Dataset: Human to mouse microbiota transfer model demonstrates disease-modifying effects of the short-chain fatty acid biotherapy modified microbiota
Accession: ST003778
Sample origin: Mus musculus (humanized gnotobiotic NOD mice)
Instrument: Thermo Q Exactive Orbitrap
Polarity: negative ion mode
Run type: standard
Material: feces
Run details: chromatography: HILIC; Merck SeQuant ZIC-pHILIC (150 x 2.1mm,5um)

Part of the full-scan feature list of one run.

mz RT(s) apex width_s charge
307.999 732 3.7e4 12 -
964.664 732 3.7e4 17 -
643.796 732 3.5e4 9 -
723.739 732 3.3e4 34 -
526.835 733 6.1e4 48 -
453.850 733 6.1e4 46 -
100.996 733 5.5e4 9 -
100.978 733 4.6e4 7 -
785.725 733 3.6e4 29 -
701.751 733 3.4e4 9 -
265.148 733 3.1e4 44 -
490.305 734 6.7e4 71 -
648.769 734 4.2e4 24 -
325.904 734 3.4e4 29 -
621.812 734 3.1e4 16 -
668.766 734 3.1e4 9 -
758.751 735 5.0e4 23 -
860.699 735 3.5e4 11 -
398.862 735 3.2e4 36 -
738.757 736 5.1e4 54 -
179.056 736 4.8e4 17 -
595.787 736 3.8e4 22 -
796.723 736 3.6e4 8 -
462.870 737 8.8e4 26 -
100.992 737 6.4e4 31 -
442.857 737 4.4e4 34 -
504.859 737 3.9e4 26 -
776.719 737 3.6e4 8 -
897.704 737 3.5e4 12 -
671.789 737 3.3e4 9 -
894.694 738 3.7e4 39 -
902.686 738 3.8e4 33 -
1036.649 739 5.4e4 62 -
732.742 739 4.5e4 20 -
886.717 739 3.9e4 22 -
891.689 739 3.1e4 13 -
143.035 739 3.0e4 17 -
353.889 740 5.0e4 8 -
537.830 740 3.4e4 20 -
185.971 741 5.7e4 118 -
409.865 741 5.4e4 28 -
743.739 741 3.7e4 37 -
707.765 741 3.3e4 24 -
178.815 741 3.0e4 10 -
587.801 742 6.1e4 30 -
617.774 742 5.0e4 61 -
716.755 742 3.5e4 7 -
618.804 743 4.2e4 21 -
757.740 743 3.0e4 29 -
255.019 744 3.4e4 26 -
776.720 744 3.1e4 18 -
799.729 745 4.9e4 16 -
115.004 745 3.6e4 86 -
752.731 745 3.3e4 10 -
210.983 746 1.1e5 25 -
548.820 746 3.2e4 6 -
947.675 746 3.2e4 16 -
384.874 747 3.9e4 15 -
760.747 747 3.6e4 23 -
864.715 747 3.3e4 53 -
422.834 747 3.2e4 14 -
105.019 748 6.8e4 14 -
144.971 749 5.5e4 9 -
247.918 749 3.9e4 39 -
292.912 749 3.5e4 24 -
127.040 750 1.2e5 13 -
173.082 750 5.3e4 12 -
765.725 750 3.9e4 53 -
345.046 750 3.7e4 8 -
143.071 750 3.3e4 8 -
190.036 751 1.4e5 26 -
109.029 751 9.4e4 12 -
363.056 751 7.5e4 13 -
270.946 751 5.8e4 25 -
272.944 751 5.4e4 25 -
100.996 752 6.3e4 8 -
100.973 752 5.4e4 10 -
145.014 753 5.9e4 29 -
260.076 754 1.4e5 18 -
130.023 754 5.5e4 23 -
420.876 754 3.7e4 16 -
254.933 754 3.3e4 13 -
226.012 754 4.5e4 24 -
173.034 754 3.4e4 8 -
376.866 754 3.1e4 10 -
216.050 755 6.5e4 16 -
176.058 755 3.5e4 20 -
300.069 755 3.3e4 10 -
283.906 755 3.1e4 15 -
345.019 756 8.5e4 14 -
404.101 756 5.4e4 22 -
442.854 756 4.4e4 7 -
398.861 756 3.8e4 22 -
388.022 756 3.7e4 9 -
589.912 756 3.7e4 12 -
366.040 756 3.5e4 13 -
274.981 756 3.5e4 20 -
240.967 756 3.2e4 10 -
300.896 757 3.5e4 8 -
674.792 757 3.3e4 13 -
475.817 757 3.2e4 10 -
161.015 758 6.8e4 11 -
116.017 759 3.9e4 12 -
85.029 759 3.8e4 17 -
620.783 759 3.1e4 6 -
228.000 760 6.0e4 27 -
295.405 760 4.2e4 53 -
168.030 760 3.2e4 24 -
758.754 761 3.2e4 8 -
100.978 762 6.7e4 31 -
694.761 762 3.5e4 7 -
100.993 763 7.4e4 13 -
757.738 763 4.4e4 12 -
422.834 763 3.8e4 14 -
130.087 763 3.8e4 4 -
402.839 763 3.0e4 6 -
100.998 764 5.8e4 6 -
228.798 764 4.1e4 11 -
96.960 764 3.9e4 29 -
597.386 764 3.9e4 26 -
98.025 764 3.3e4 29 -
239.930 764 3.2e4 22 -
758.747 765 4.8e4 9 -
670.756 765 4.5e4 40 -
441.863 765 4.1e4 52 -
743.740 765 4.1e4 10 -
780.744 765 3.3e4 9 -
267.019 765 3.3e4 9 -
146.025 765 3.1e4 17 -
395.853 766 4.5e4 18 -
473.310 766 3.7e4 76 -
348.387 767 1.3e5 24 2
418.357 767 5.8e4 8 -
345.879 767 4.1e4 55 -
228.205 767 3.7e4 6 -
294.886 767 3.5e4 12 -
735.749 768 8.7e4 33 -
436.843 768 5.3e4 85 -
119.050 768 4.1e4 103 -
312.897 768 4.0e4 15 -
554.833 768 3.8e4 9 -
230.936 768 3.7e4 28 -
238.107 768 3.4e4 6 -
95.980 768 1.2e5 258 -
335.899 768 7.9e4 196 -
392.854 768 6.6e4 22 -
100.979 768 5.9e4 20 -
526.832 768 5.7e4 14 -
166.965 768 3.5e4 14 -
654.785 769 8.1e4 22 -
534.822 769 5.8e4 18 -
320.902 769 5.5e4 18 -
497.808 769 4.1e4 7 -
241.217 769 3.6e4 6 -
96.985 769 3.1e4 37 -
96.988 770 8.8e4 115 -
295.907 770 7.6e4 42 -
481.842 770 7.3e4 32 -
601.801 770 5.8e4 14 -
1030.637 770 5.4e4 25 -
177.040 770 3.6e4 6 -
123.989 770 3.5e4 7 -
462.869 771 1.1e5 12 -
162.023 771 8.7e4 18 -
947.673 771 6.2e4 6 -
246.942 771 4.9e4 22 -
389.875 772 1.4e5 84 -
126.884 772 1.3e5 12 -
685.775 772 1.0e5 21 -
368.383 772 8.7e4 27 -
229.935 772 7.3e4 36 -
646.775 772 6.2e4 62 -
188.948 772 4.5e4 10 -
771.740 772 4.4e4 12 -
732.743 772 4.4e4 17 -
840.698 773 1.1e5 197 -
924.672 773 1.1e5 119 -
659.762 773 8.2e4 26 -
626.778 773 8.1e4 24 -
746.746 773 5.9e4 43 -
325.904 773 4.8e4 10 -
726.747 773 4.6e4 7 -
300.870 774 1.1e5 19 -
375.869 774 1.1e5 19 -
662.769 774 1.1e5 23 -
1014.668 774 9.7e4 73 -
632.794 774 8.4e4 33 -
802.739 774 7.0e4 24 -
140.072 774 5.4e4 100 -
844.724 774 5.0e4 10 -
723.740 774 4.6e4 17 -
776.720 774 3.6e4 6 -
715.751 775 1.2e5 25 -
579.812 775 1.2e5 35 -
303.903 775 8.5e4 33 -
908.705 775 8.4e4 103 -
473.858 775 7.7e4 16 -
618.805 775 6.8e4 20 -
244.002 775 6.7e4 10 -
372.861 776 1.2e5 20 -
640.783 776 7.7e4 33 -
409.866 776 7.4e4 23 -
102.056 776 7.2e4 135 -
701.751 776 6.9e4 6 -
101.024 776 5.7e4 13 -
292.897 776 5.1e4 10 -
210.887 776 4.6e4 17 -
166.964 776 4.0e4 6 -
120.948 776 3.7e4 14 -
116.935 776 3.5e4 6 -
576.802 777 1.3e5 38 -
690.756 777 1.1e5 7 -
102.990 777 9.4e4 86 -
568.830 777 9.2e4 12 -
768.730 777 9.0e4 16 -
442.856 777 8.5e4 21 -
765.725 777 7.7e4 8 -
100.996 777 7.6e4 13 -
805.409 777 7.0e4 21 -
100.978 777 6.9e4 9 -
189.943 777 6.9e4 43 -
740.731 777 6.2e4 19 -
319.936 777 6.1e4 21 -
617.774 777 5.7e4 37 -
537.831 777 4.3e4 21 -
458.828 778 1.3e5 93 -
682.768 778 9.4e4 27 -
841.712 778 7.2e4 17 -
825.727 778 6.9e4 10 -
235.121 778 6.7e4 15 -
239.929 778 4.5e4 6 -
821.716 778 4.5e4 7 -
101.989 779 1.2e5 174 -
540.809 779 1.1e5 247 -
696.774 779 8.0e4 9 -
250.920 779 7.4e4 58 -
160.096 779 7.1e4 46 -
250.940 779 6.8e4 192 -
738.757 779 6.8e4 15 -
734.733 779 6.3e4 45 -
613.798 779 5.5e4 40 -
818.707 780 1.0e5 49 -
431.868 780 9.0e4 47 -
531.810 780 8.3e4 25 -
146.980 780 7.1e4 99 -
495.836 780 6.9e4 28 -
365.375 780 6.9e4 24 -
220.179 780 5.5e4 54 -
758.749 780 5.2e4 39 -
250.145 780 5.0e4 24 -
92.065 780 4.4e4 32 -
130.087 780 3.7e4 12 -
553.797 780 1.4e5 120 -
628.770 780 1.3e5 217 -
145.984 780 1.0e5 41 -
190.910 780 8.5e4 19 -
292.397 780 8.1e4 12 -
946.660 780 7.8e4 23 -
732.741 780 7.8e4 15 -
428.859 780 7.6e4 33 -
360.715 780 5.5e4 16 -
620.782 780 4.9e4 13 -
354.076 780 4.7e4 12 -
206.940 780 4.1e4 16 -
220.147 781 1.2e5 17 -
629.786 781 1.2e5 12 -
564.792 781 7.4e4 63 -
286.891 781 7.3e4 152 -
100.992 781 7.2e4 5 -
395.853 781 7.0e4 17 -
598.794 781 6.8e4 36 -
420.877 781 6.0e4 7 -
459.839 781 4.7e4 10 -
754.731 781 4.5e4 11 -
205.160 781 4.1e4 32 -
373.884 782 9.0e4 13 -
1036.648 782 8.3e4 19 -
345.879 782 7.6e4 10 -
670.756 782 7.4e4 11 -
693.766 782 6.7e4 32 -
501.818 782 5.5e4 9 -
222.893 782 4.3e4 27 -
373.859 782 3.9e4 10 -
167.961 782 3.9e4 10 -
142.051 782 3.9e4 15 -
194.082 782 3.8e4 7 -
467.829 783 1.6e5 18 -
559.813 783 1.3e5 87 -
492.831 783 8.8e4 41 -
651.776 783 8.5e4 21 -
402.872 783 7.6e4 19 -
392.854 783 7.0e4 13 -
228.993 783 5.7e4 14 -
221.082 783 5.1e4 77 -
140.934 783 4.5e4 36 -
614.763 783 3.4e4 22 -
119.050 783 3.4e4 115 -
401.871 784 1.5e5 145 -
336.891 784 1.3e5 27 -
124.002 784 9.8e4 32 -
439.849 784 9.2e4 27 -
587.801 784 7.0e4 10 -
398.361 784 6.7e4 59 -
858.700 784 6.0e4 15 -
648.769 784 6.0e4 26 -
362.714 784 6.0e4 24 -
236.005 784 5.0e4 11 -
206.837 784 3.4e4 7 -
314.900 785 1.2e5 11 -
511.810 785 7.3e4 27 -
637.773 785 6.6e4 30 -
534.821 785 6.1e4 9 -
874.694 785 5.8e4 11 -
294.921 785 5.2e4 12 -
461.837 785 3.6e4 8 -
512.821 785 3.5e4 8 -
247.919 786 5.2e4 14 -
852.711 786 4.6e4 10 -
248.895 786 4.4e4 8 -
771.740 786 4.1e4 15 -
520.811 787 1.2e5 42 -
573.796 787 1.1e5 28 -
228.956 787 8.4e4 60 -
788.732 787 7.5e4 25 -
400.896 787 4.3e4 20 -
312.897 787 4.0e4 28 -
334.918 787 3.4e4 13 -
355.873 788 1.5e5 110 -
652.786 788 9.2e4 21 -
545.812 788 8.6e4 36 -
345.379 788 8.6e4 20 -
601.800 788 6.9e4 14 -
151.061 788 4.8e4 8 -
796.721 788 4.7e4 6 -
517.802 788 3.8e4 15 -
187.061 788 3.6e4 76 -
319.878 788 3.5e4 9 -
96.985 788 3.4e4 22 -
776.725 788 3.4e4 5 -
145.979 789 9.7e4 226 -
595.787 789 5.3e4 7 -
411.840 789 4.7e4 8 -
212.075 789 3.9e4 29 -
561.783 789 3.3e4 7 -
356.884 790 7.6e4 36 -
752.730 790 4.4e4 15 -
706.727 790 4.0e4 8 -
304.953 791 1.2e5 13 -
191.056 791 6.0e4 15 -
701.751 791 4.2e4 46 -
757.738 791 4.2e4 18 -
528.800 791 3.9e4 12 -
325.903 791 3.7e4 7 -
475.816 792 4.4e4 12 -
292.912 792 4.1e4 44 -
317.030 792 3.9e4 53 -
964.664 792 3.8e4 19 -
100.978 793 5.6e4 14 -
320.902 793 4.2e4 10 -
473.858 793 3.9e4 26 -
871.686 793 3.4e4 21 -
285.040 793 3.3e4 89 -
116.934 793 3.3e4 287 -
167.961 793 3.2e4 13 -
762.714 794 3.6e4 11 -
674.792 794 3.5e4 13 -
211.001 795 6.5e4 13 -
292.897 795 3.6e4 23 -
408.932 795 3.2e4 7 -
197.004 795 7.4e4 11 -
228.798 795 4.0e4 21 -
296.046 795 3.7e4 7 -
175.022 795 3.6e4 10 -
262.976 796 6.5e4 12 -
220.007 796 6.2e4 13 -
696.775 796 5.5e4 24 -
302.969 796 3.3e4 11 -
667.748 796 3.2e4 12 -
279.053 797 6.2e4 8 -
524.829 797 3.4e4 91 -
537.829 797 3.4e4 15 -
940.646 797 3.3e4 14 -
474.904 797 3.2e4 10 -
321.063 798 1.5e5 9 -
712.743 798 1.0e5 104 -
590.812 798 9.8e4 59 -
281.014 798 8.4e4 18 -
219.012 798 8.3e4 12 -
100.974 798 6.2e4 19 -
159.030 798 4.5e4 16 -
799.728 798 3.8e4 14 -
199.022 798 3.8e4 18 -
294.886 798 3.2e4 17 -
157.012 799 1.5e5 13 -
135.019 799 9.2e4 14 -
313.077 799 7.9e4 10 -
315.015 799 4.7e4 90 -
668.767 799 4.6e4 15 -
320.067 799 3.3e4 9 -
215.014 800 1.1e5 11 -
